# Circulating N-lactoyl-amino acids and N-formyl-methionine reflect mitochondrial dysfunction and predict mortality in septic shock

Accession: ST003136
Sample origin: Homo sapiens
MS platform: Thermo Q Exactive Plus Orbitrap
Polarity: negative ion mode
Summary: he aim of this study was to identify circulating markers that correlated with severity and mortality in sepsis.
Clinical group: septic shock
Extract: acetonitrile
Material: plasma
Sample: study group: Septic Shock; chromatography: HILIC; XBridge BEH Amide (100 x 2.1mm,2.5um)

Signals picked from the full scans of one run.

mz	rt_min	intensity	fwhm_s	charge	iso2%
88.040	6.71	1.0e6	6	-	-
951.158	6.71	9.9e5	6	1	-
187.072	6.71	8.8e5	5	-	-
203.104	6.71	7.5e5	6	-	-
159.114	6.71	7.1e5	7	-	-
145.540	6.71	5.9e5	6	-	-
114.056	6.71	4.9e5	6	-	-
168.006	6.71	4.6e5	6	-	-
233.078	6.71	4.6e5	6	-	-
157.098	6.71	4.5e5	7	-	-
143.082	6.71	4.4e5	7	-	-
77.298	6.71	4.3e5	6	-	-
215.067	6.71	4.2e5	7	-	-
86.025	6.71	4.2e5	5	-	-
369.060	6.71	4.1e5	8	-	-
201.088	6.71	2.8e5	5	-	-
87.032	6.71	2.7e5	5	-	-
625.114	6.71	2.6e5	6	-	-
73.023	6.71	2.3e5	5	-	-
291.920	6.71	2.2e5	6	-	-
174.041	6.71	1.9e5	8	-	-
101.048	6.71	1.6e5	8	-	-
171.077	6.71	1.5e5	8	-	-
115.076	6.71	1.5e5	176	-	-
229.083	6.71	1.2e5	9	-	-
129.092	6.71	1.1e5	12	-	-
721.068	6.72	1.3e6	5	1	-
164.510	6.72	1.2e6	6	1	49
165.009	6.72	1.1e6	6	2	-
101.061	6.72	1.0e6	73	-	-
340.022	6.72	8.7e5	5	-	-
659.569	6.72	6.5e5	5	-	-
989.106	6.72	6.1e5	5	-	-
169.977	6.72	5.6e5	6	-	-
292.100	6.72	5.4e5	6	-	-
82.259	6.72	4.7e5	6	-	-
681.050	6.72	4.2e5	7	-	-
337.021	6.72	4.0e5	5	-	-
505.040	6.72	3.4e5	6	-	-
697.015	6.72	3.4e5	5	-	-
663.061	6.72	3.4e5	3	-	-
311.020	6.72	2.9e5	6	-	-
244.001	6.72	2.4e5	5	-	-
122.024	6.72	1.9e5	11	-	-
189.088	6.72	1.2e5	7	-	-
116.035	6.72	1.1e5	13	-	-
172.998	6.72	9.7e4	12	-	-
100.040	6.72	9.6e4	9	-	-
366.986	6.74	2.8e5	16	-	-
127.002	6.74	6.8e4	21	-	-
73.030	6.76	5.5e5	482	-	-
348.105	6.76	2.0e5	3	-	-
176.002	6.76	1.7e5	3	-	-
189.052	6.76	6.2e4	6	-	-
237.007	6.78	3.2e5	8	-	-
391.009	6.78	2.0e5	5	1	-
435.045	6.78	1.4e5	3	-	-
188.057	6.78	1.1e5	5	-	-
636.085	6.78	1.0e5	7	-	-
187.025	6.78	7.7e4	6	-	-
973.140	6.78	7.6e4	7	-	-
102.056	6.78	7.1e4	28	-	-
145.014	6.78	6.9e4	8	-	-
232.046	6.78	5.3e4	5	-	-
209.030	6.80	4.7e5	29	-	-
190.036	6.80	3.1e5	37	-	-
307.078	6.80	2.8e5	5	-	-
255.233	6.80	2.2e5	150	-	-
665.085	6.80	1.9e5	12	1	-
331.079	6.80	1.3e5	5	-	-
126.017	6.80	1.3e5	85	-	-
265.057	6.80	1.1e5	9	-	-
219.015	6.80	1.0e5	5	-	-
627.138	6.80	8.8e4	14	-	-
125.024	6.80	6.6e4	22	-	-
239.077	6.80	6.6e4	42	-	-
957.174	6.80	5.2e4	8	-	-
89.025	6.82	1.1e6	19	-	-
129.019	6.82	7.2e5	7	-	-
146.046	6.82	3.5e5	47	1	-
703.032	6.82	1.5e5	11	1	-
74.025	6.82	1.3e5	182	-	-
235.046	6.82	1.3e5	7	-	-
266.088	6.82	7.9e4	5	-	-
283.264	6.82	7.1e4	229	-	-
143.108	6.82	7.0e4	212	-	-
130.087	6.82	7.0e4	90	-	-
185.076	6.82	6.4e4	99	-	-
217.016	6.82	6.1e4	8	-	-
238.093	6.82	5.9e4	333	-	-
372.971	6.82	5.2e4	11	-	-
294.993	6.84	5.3e5	13	-	-
305.063	6.84	2.7e5	5	-	-
293.997	6.84	1.4e5	13	-	-
250.987	6.84	1.2e5	11	-	-
389.062	6.84	1.2e5	8	-	-
290.922	6.84	1.0e5	6	-	-
150.013	6.84	7.3e4	20	-	-
118.999	6.84	5.6e4	17	-	-
449.153	6.86	6.7e5	6	1	-
